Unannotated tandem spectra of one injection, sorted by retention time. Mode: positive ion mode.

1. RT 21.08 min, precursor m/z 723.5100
[577.678:10]
[580.137:7]
[598.474:6]
[599.566:86]
[608.382:10]
[625.500:10]
[651.302:5]
[662.828:6]
[663.532:36]
[664.448:100]
[679.622:5]
[687.519:5]
[704.707:12]
[705.474:46]
[706.461:31]

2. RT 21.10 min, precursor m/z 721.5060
[184.061:60]
[185.151:69]
[208.937:12]
[284.274:8]
[287.222:14]
[345.362:7]
[351.433:14]
[378.278:10]
[424.861:12]
[469.306:16]
[493.515:12]
[501.448:8]
[507.413:12]
[531.750:12]
[537.828:9]
[560.650:35]
[565.655:8]
[574.948:9]
[575.735:7]
[580.519:13]
[596.563:100]
[597.497:8]
[610.426:7]
[661.620:23]
[663.002:8]
[664.015:26]
[703.583:19]
[704.589:58]

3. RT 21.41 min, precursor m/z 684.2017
[147.066:13]
[149.045:21]
[207.033:14]
[221.085:42]
[223.064:6]
[225.043:19]
[239.095:8]
[267.000:12]
[281.051:19]
[285.010:12]
[299.062:8]
[341.018:100]
[355.071:52]
[359.029:45]
[400.985:16]
[429.089:25]
[475.004:6]

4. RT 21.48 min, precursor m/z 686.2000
[147.066:25]
[149.045:35]
[207.033:19]
[221.085:65]
[222.085:17]
[223.081:21]
[225.044:25]
[239.095:12]
[267.000:12]
[268.996:9]
[281.051:22]
[283.049:13]
[285.010:12]
[299.063:10]
[341.018:95]
[342.019:53]
[343.016:100]
[355.070:52]
[356.071:30]
[357.068:55]
[359.029:41]
[360.029:27]
[361.027:48]
[402.983:19]
[429.089:19]
[430.090:18]
[431.088:46]
[477.002:11]

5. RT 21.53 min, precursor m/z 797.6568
[184.044:100]
[737.493:19]
[738.521:10]
[779.634:16]

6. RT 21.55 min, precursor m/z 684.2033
[147.066:14]
[149.045:21]
[207.032:13]
[221.085:41]
[223.064:5]
[225.043:18]
[239.095:9]
[266.999:12]
[281.051:19]
[285.010:11]
[299.062:8]
[341.018:100]
[355.070:52]
[359.029:45]
[400.985:16]
[429.089:23]
[475.004:5]

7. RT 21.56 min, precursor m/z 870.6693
[490.285:6]
[687.633:6]
[721.439:5]
[751.496:5]
[810.784:9]
[811.509:41]
[812.495:100]
[838.588:5]
[852.637:7]

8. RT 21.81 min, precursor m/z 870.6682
[687.702:5]
[810.699:4]
[811.607:66]
[812.616:100]
[852.801:7]

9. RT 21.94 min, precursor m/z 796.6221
[184.020:100]
[655.586:58]
[736.483:10]
[737.564:7]

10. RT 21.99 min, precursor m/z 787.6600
[184.043:100]
[185.029:21]
[186.089:5]
[769.655:12]

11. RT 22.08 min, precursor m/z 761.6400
[184.008:100]
[184.985:28]
[186.015:8]
[743.617:14]

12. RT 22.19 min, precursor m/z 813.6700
[184.031:100]
[185.037:18]
[753.482:11]
[794.567:13]
[795.597:9]

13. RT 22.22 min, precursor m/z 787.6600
[184.060:100]
[185.151:17]
[186.003:7]
[769.680:20]

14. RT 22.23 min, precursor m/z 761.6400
[184.052:100]
[185.025:26]
[186.012:8]
[743.627:15]

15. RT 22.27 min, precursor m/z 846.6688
[787.482:50]
[788.533:100]
[807.546:6]
[816.371:10]
[817.139:5]
[828.760:4]
[837.266:5]

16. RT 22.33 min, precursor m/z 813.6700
[184.037:100]
[185.054:22]
[186.133:5]
[753.638:5]
[794.737:9]
[795.759:15]

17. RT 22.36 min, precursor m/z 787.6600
[184.038:100]
[185.044:24]
[186.085:8]
[769.646:17]

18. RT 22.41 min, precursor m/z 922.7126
[489.288:6]
[529.309:4]
[535.417:4]
[551.376:5]
[591.375:12]
[593.344:6]
[595.351:45]
[609.355:74]
[749.488:6]
[765.492:4]
[789.518:9]
[815.550:4]
[829.493:12]
[837.551:13]
[863.476:11]
[869.542:54]
[871.545:52]
[886.906:7]
[887.519:100]
[904.542:72]
[922.713:8]

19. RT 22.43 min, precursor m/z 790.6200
[183.998:100]
[184.976:19]
[262.190:12]
[610.516:27]
[612.673:4]
[628.538:8]
[760.470:6]

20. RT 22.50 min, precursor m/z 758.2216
[147.066:27]
[149.045:44]
[184.074:26]
[207.033:13]
[221.085:44]
[225.043:20]
[239.095:8]
[266.999:8]
[281.051:100]
[285.010:9]
[299.062:44]
[326.966:15]
[341.018:70]
[344.977:11]
[355.070:36]
[359.029:31]
[400.986:5]
[415.037:43]
[429.089:12]
[475.004:6]

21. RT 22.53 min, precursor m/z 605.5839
[299.250:85]
[346.361:75]
[569.688:9]
[570.552:100]
[588.483:99]

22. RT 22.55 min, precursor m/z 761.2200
[184.027:100]
[185.104:8]
[281.035:29]
[282.049:28]
[283.058:24]
[284.171:9]
[341.009:4]
[342.104:4]
[343.026:4]
[356.063:5]
[357.109:6]
[429.085:8]
[430.063:14]
[431.066:14]
[432.055:16]
[503.038:10]
[504.096:20]
[505.089:27]
[506.060:28]
[742.726:9]
[743.782:6]

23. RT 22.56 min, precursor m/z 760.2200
[147.066:7]
[149.045:11]
[184.073:100]
[221.085:12]
[281.051:23]
[282.052:9]
[283.048:12]
[299.062:10]
[300.062:5]
[301.059:5]
[341.018:12]
[342.018:6]
[343.016:9]
[355.070:10]
[356.071:5]
[357.068:7]
[359.029:5]
[415.036:8]
[416.036:6]
[417.035:11]
[429.088:4]
[431.087:6]

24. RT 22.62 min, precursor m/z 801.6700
[183.982:100]
[184.975:22]
[186.054:6]
[782.580:12]
[783.570:17]

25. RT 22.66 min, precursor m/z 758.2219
[147.066:26]
[149.045:42]
[184.074:65]
[207.033:13]
[221.085:44]
[225.043:19]
[239.095:9]
[266.999:7]
[281.051:100]
[285.010:7]
[299.062:41]
[326.966:13]
[341.018:73]
[344.976:9]
[355.070:38]
[359.029:32]
[389.230:10]
[400.986:4]
[415.037:49]
[429.089:15]
[475.003:6]

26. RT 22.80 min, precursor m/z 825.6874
[183.962:100]
[765.484:12]
[766.444:16]
[795.364:5]
[796.258:6]
[807.571:21]

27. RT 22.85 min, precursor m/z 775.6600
[183.958:100]
[184.973:25]
[186.049:5]
[650.532:4]
[651.502:6]
[756.594:6]
[757.556:15]

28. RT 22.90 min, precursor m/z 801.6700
[184.039:100]
[185.027:19]
[186.034:4]
[782.656:19]
[783.644:10]

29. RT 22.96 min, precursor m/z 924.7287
[489.312:4]
[591.355:5]
[593.363:5]
[595.395:8]
[597.421:31]
[609.351:28]
[611.376:40]
[791.489:10]
[808.598:5]
[831.600:9]
[861.515:10]
[864.482:20]
[865.526:6]
[871.564:54]
[873.571:51]
[889.605:100]
[906.543:66]

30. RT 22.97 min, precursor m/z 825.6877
[184.015:100]
[184.926:7]
[765.595:12]
[766.574:13]
[795.914:22]
[796.610:13]
[807.604:16]

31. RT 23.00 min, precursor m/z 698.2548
[147.066:22]
[149.045:35]
[207.033:32]
[221.085:100]
[225.043:41]
[239.095:21]
[281.051:44]
[295.103:30]
[299.062:19]
[355.070:9]
[369.122:13]

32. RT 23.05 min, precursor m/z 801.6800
[184.011:100]
[184.992:17]
[782.617:14]
[783.631:10]

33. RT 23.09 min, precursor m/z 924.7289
[591.324:6]
[593.342:7]
[595.469:4]
[597.372:38]
[609.381:38]
[611.419:37]
[751.562:5]
[791.532:7]
[808.603:5]
[817.554:4]
[831.563:10]
[861.498:5]
[864.458:12]
[865.500:11]
[871.566:59]
[873.549:48]
[888.737:4]
[889.585:100]
[905.831:7]
[906.625:59]

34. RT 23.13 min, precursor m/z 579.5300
[121.016:7]
[123.027:10]
[135.008:17]
[136.020:7]
[137.025:10]
[149.038:11]
[150.042:5]
[151.038:11]
[152.053:5]
[153.084:4]
[163.089:7]
[165.080:11]
[166.108:5]
[221.184:6]
[222.143:5]
[239.181:51]
[240.173:38]
[247.183:25]
[248.176:25]
[265.220:100]
[266.194:97]
[267.166:8]
[313.238:14]
[314.229:17]
[321.232:14]
[322.242:20]
[504.440:20]

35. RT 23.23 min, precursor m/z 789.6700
[183.999:100]
[184.968:20]
[770.559:14]
[771.587:10]

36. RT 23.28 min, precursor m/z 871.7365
[492.335:8]
[517.451:8]
[573.511:8]
[577.129:9]
[587.356:8]
[593.464:15]
[595.560:8]
[597.523:21]
[613.497:11]
[617.430:19]
[639.418:9]
[669.793:8]
[687.383:9]
[688.637:28]
[748.605:11]
[752.591:15]
[784.750:12]
[787.684:14]
[812.016:48]
[812.794:100]
[813.655:58]
[825.765:11]
[835.671:12]
[836.611:19]
[839.500:13]
[853.770:98]
[854.691:19]
[863.485:9]

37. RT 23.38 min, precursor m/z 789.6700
[184.037:100]
[185.042:25]
[186.092:6]
[770.670:12]
[771.668:15]

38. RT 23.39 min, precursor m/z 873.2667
[337.294:7]
[437.392:5]
[451.354:6]
[519.587:7]
[537.435:6]
[575.575:5]
[577.566:7]
[591.532:7]
[593.469:22]
[594.446:6]
[595.555:17]
[597.547:6]
[609.518:5]
[611.469:8]
[613.532:5]
[619.530:9]
[675.703:5]
[689.510:11]
[701.506:5]
[710.542:5]
[723.537:5]
[763.350:7]
[813.463:100]
[814.568:60]
[843.783:11]
[854.760:25]
[855.747:42]
[856.674:8]

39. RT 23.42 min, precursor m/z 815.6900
[184.039:100]
[185.027:26]
[186.122:9]
[797.646:30]

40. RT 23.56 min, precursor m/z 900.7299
[184.073:100]
[900.724:18]

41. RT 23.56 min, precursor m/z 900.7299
[184.035:6]
[275.148:9]
[529.334:7]
[551.345:5]
[573.400:44]
[585.448:5]
[587.390:41]
[591.477:8]
[593.426:6]
[609.371:66]
[611.525:6]
[619.394:5]
[627.539:5]
[727.604:6]
[767.548:14]
[781.600:7]
[784.637:7]
[807.744:8]
[837.627:5]
[840.560:21]
[841.607:52]
[842.526:5]
[847.580:62]
[849.616:73]
[865.585:100]
[881.695:18]
[882.667:98]
[883.689:5]

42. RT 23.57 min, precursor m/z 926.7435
[104.107:8]
[184.074:9]
[282.041:7]
[554.328:100]
[555.331:34]
[556.338:5]
[571.323:7]
[613.400:7]
[630.391:5]
[762.564:4]
[776.564:24]
[777.567:21]
[806.575:29]
[807.580:17]
[866.597:5]
[867.604:5]

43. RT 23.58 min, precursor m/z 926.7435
[551.510:4]
[554.306:30]
[555.329:11]
[593.436:7]
[595.572:5]
[597.410:5]
[599.519:31]
[609.410:24]
[611.456:30]
[613.427:37]
[614.384:6]
[776.575:14]
[777.585:11]
[793.668:9]
[806.613:14]
[807.577:10]
[810.740:6]
[833.763:9]
[865.625:5]
[866.607:33]
[867.641:17]
[873.699:51]
[875.692:69]
[890.775:5]
[891.716:100]
[907.818:21]
[908.728:71]
[909.738:6]

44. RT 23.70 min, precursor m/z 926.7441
[555.378:5]
[591.440:7]
[593.462:5]
[599.482:50]
[609.430:42]
[611.516:14]
[613.512:34]
[627.448:5]
[753.663:4]
[791.660:4]
[793.665:10]
[810.733:6]
[833.618:13]
[866.613:17]
[867.561:9]
[873.658:64]
[875.697:55]
[891.657:100]
[907.857:8]
[908.725:72]

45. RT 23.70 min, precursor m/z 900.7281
[146.982:8]
[184.073:100]
[296.746:5]
[377.111:5]
[528.309:8]
[529.316:9]
[536.662:5]
[542.328:29]
[543.336:16]
[573.493:9]
[587.469:6]
[602.407:6]
[662.008:5]
[691.804:4]
[695.626:7]
[717.617:14]
[751.550:7]
[781.557:21]
[841.606:25]
[852.834:5]
[870.565:5]
[900.730:19]

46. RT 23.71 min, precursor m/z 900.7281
[489.328:7]
[529.436:5]
[542.414:6]
[569.470:6]
[571.520:5]
[573.447:60]
[587.433:40]
[591.536:9]
[593.440:6]
[601.371:6]
[609.440:63]
[743.688:5]
[751.598:5]
[767.633:6]
[780.576:6]
[781.570:8]
[784.773:5]
[807.609:15]
[840.503:18]
[841.560:40]
[847.675:60]
[849.641:54]
[865.659:100]
[868.641:6]
[881.840:9]
[882.725:86]
[883.788:6]
[900.741:19]

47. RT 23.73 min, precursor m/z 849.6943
[519.402:13]
[537.398:11]
[557.425:5]
[575.448:9]
[593.445:87]
[595.438:9]
[609.513:4]
[666.620:6]
[790.576:100]
[831.692:14]
[849.687:59]

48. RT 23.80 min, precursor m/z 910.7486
[593.378:4]
[615.517:8]
[825.679:8]
[850.449:4]
[851.543:4]
[852.595:5]
[875.613:100]
[892.725:7]
[893.651:10]

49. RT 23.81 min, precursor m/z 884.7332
[587.516:9]
[589.533:5]
[824.705:9]
[825.609:18]
[826.546:15]
[849.649:100]
[852.738:5]
[866.776:14]
[867.703:10]

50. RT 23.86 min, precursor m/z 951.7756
[546.433:13]
[573.566:13]
[574.578:16]
[598.458:11]
[599.510:21]
[600.505:18]
[669.403:16]
[695.463:10]
[748.652:12]
[770.665:13]
[802.642:28]
[852.670:12]
[862.840:13]
[866.583:12]
[869.686:9]
[870.709:34]
[884.556:41]
[891.496:65]
[892.560:28]
[893.632:11]
[898.658:11]
[900.814:13]
[915.844:16]
[916.742:44]
[917.744:9]
[932.900:24]
[933.682:100]
[934.643:10]

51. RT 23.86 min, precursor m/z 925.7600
[568.300:5]
[625.350:4]
[626.318:9]
[627.323:53]
[641.276:13]
[776.588:9]
[806.512:16]
[824.728:9]
[836.460:4]
[837.592:5]
[863.732:7]
[864.839:15]
[865.577:100]
[866.557:45]
[867.614:7]
[883.635:6]
[890.735:7]
[893.777:4]
[906.830:7]
[907.779:49]
[908.604:12]

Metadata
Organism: Homo sapiens
Acquired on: LTQ Velos ETD
This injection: material: blood plasma; method: LC-MS/MS lipidomics positive mode; clinical group: undiagnosed disease network participant (proband or relative)
Title: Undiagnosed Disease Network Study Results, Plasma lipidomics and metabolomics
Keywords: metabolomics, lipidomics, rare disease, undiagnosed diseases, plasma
